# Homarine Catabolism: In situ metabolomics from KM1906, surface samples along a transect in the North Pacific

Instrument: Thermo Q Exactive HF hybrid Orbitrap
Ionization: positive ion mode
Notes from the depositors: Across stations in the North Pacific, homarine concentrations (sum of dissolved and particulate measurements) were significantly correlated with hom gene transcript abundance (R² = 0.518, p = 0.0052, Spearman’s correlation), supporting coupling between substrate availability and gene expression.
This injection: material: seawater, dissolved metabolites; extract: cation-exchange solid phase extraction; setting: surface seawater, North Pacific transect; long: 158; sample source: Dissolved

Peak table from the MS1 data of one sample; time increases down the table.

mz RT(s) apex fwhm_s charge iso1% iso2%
165.068 1198 1.9e4 36 - - -
93.045 1198 1.9e4 6 - - -
186.149 1198 1.9e4 167 - - -
127.112 1198 1.6e4 50 - - -
304.937 1199 2.5e4 24 - - -
108.045 1199 1.8e4 23 - - -
296.927 1199 1.7e4 60 - - -
171.102 1199 1.7e4 110 - - -
102.034 1199 1.6e4 6 - - -
88.022 1199 1.5e4 16 - - -
124.042 1200 3.9e4 22 - - -
139.988 1200 3.0e4 14 - - -
318.901 1200 2.2e4 31 - - -
218.985 1200 2.1e4 65 - - -
143.049 1200 1.5e4 8 - - -
479.863 1201 1.9e4 67 - - -
72.045 1201 1.6e4 36 - - -
379.901 1201 1.5e4 20 - - -
111.039 1202 1.8e4 10 - - -
109.077 1203 1.5e4 9 - - -
178.986 1204 2.8e4 58 - - -
344.893 1204 2.3e4 39 - - -
313.996 1206 1.8e4 40 - - -
157.123 1206 1.6e4 4 - - -
239.932 1208 2.0e4 20 - - -
230.175 1208 1.7e4 49 - - -
77.039 1209 5.9e4 17 - - -
101.985 1209 1.6e4 7 - - -
91.030 1211 1.7e4 23 - - -
127.087 1211 1.5e4 9 - - -
312.041 1213 1.5e4 41 - - -
110.061 1213 1.5e4 20 - - -
73.077 1214 1.7e4 20 - - -
447.348 1215 1.8e4 10 - - -
274.994 1216 1.7e4 27 - - -
230.140 1216 1.5e4 16 - - -
141.051 1217 6.5e4 28 - - -
170.154 1217 1.6e4 81 - - -
240.143 1218 1.5e4 20 - - -
102.034 1223 1.9e4 7 - - -
180.940 1224 2.0e4 39 - - -
506.852 1225 1.5e4 6 - - -
228.105 1227 2.4e4 123 - - -
298.910 1227 2.0e4 17 - - -
150.092 1227 1.6e4 7 - - -
111.040 1227 1.6e4 19 - - -
96.056 1228 6.5e4 10 - - -
97.040 1228 6.5e4 5 - - -
77.039 1228 6.1e4 9 - - -
120.056 1228 5.1e4 12 - - -
123.056 1228 4.7e4 19 - - -
85.052 1228 4.2e4 14 - - -
97.051 1228 2.9e4 13 - - -
107.061 1228 2.5e4 5 - - -
213.078 1228 2.4e4 43 - - -
334.090 1228 2.4e4 46 - - -
412.889 1228 2.3e4 58 - - -
221.017 1228 2.0e4 20 - - -
144.081 1228 1.8e4 24 - - -
362.929 1228 1.6e4 9 - - -
67.042 1228 1.5e4 9 - - -
120.081 1228 1.5e4 20 - - -
101.080 1229 2.5e4 51 - - -
171.960 1229 2.0e4 130 - - -
136.076 1229 2.0e4 16 - - -
73.040 1229 2.0e4 23 - - -
108.045 1229 1.8e4 14 - - -
261.121 1229 1.7e4 21 - - -
120.072 1229 1.7e4 41 - - -
416.374 1229 1.6e4 32 - - -
71.050 1229 1.5e4 28 - - -
178.123 1230 1.6e4 19 - - -
136.950 1231 7.1e4 15 - - -
70.041 1231 2.3e4 16 - - -
86.097 1231 2.0e4 18 - - -
257.968 1231 1.9e4 19 - - -
128.144 1231 1.6e4 10 - - -
109.077 1232 2.0e4 14 - - -
98.061 1232 2.0e4 34 - - -
358.919 1232 1.7e4 20 - - -
212.165 1232 1.6e4 18 - - -
125.108 1232 1.5e4 8 - - -
324.077 1233 4.5e4 17 - - -
233.122 1233 2.0e4 23 - - -
287.179 1233 1.9e4 25 - - -
202.144 1233 1.9e4 28 - - -
185.154 1233 1.7e4 50 - - -
142.004 1234 5.0e4 34 - - -
124.051 1234 3.4e4 36 - - -
125.091 1234 1.8e4 22 - - -
304.176 1234 1.6e4 11 - - -
373.946 1235 2.7e4 76 - - -
148.112 1235 2.0e4 44 - - -
127.087 1235 1.8e4 47 - - -
309.041 1235 1.8e4 6 - - -
335.978 1235 1.7e4 7 - - -
188.948 1235 1.5e4 71 - - -
100.051 1236 2.2e4 44 - - -
128.082 1236 1.9e4 18 - - -
110.061 1237 2.2e4 47 - - -
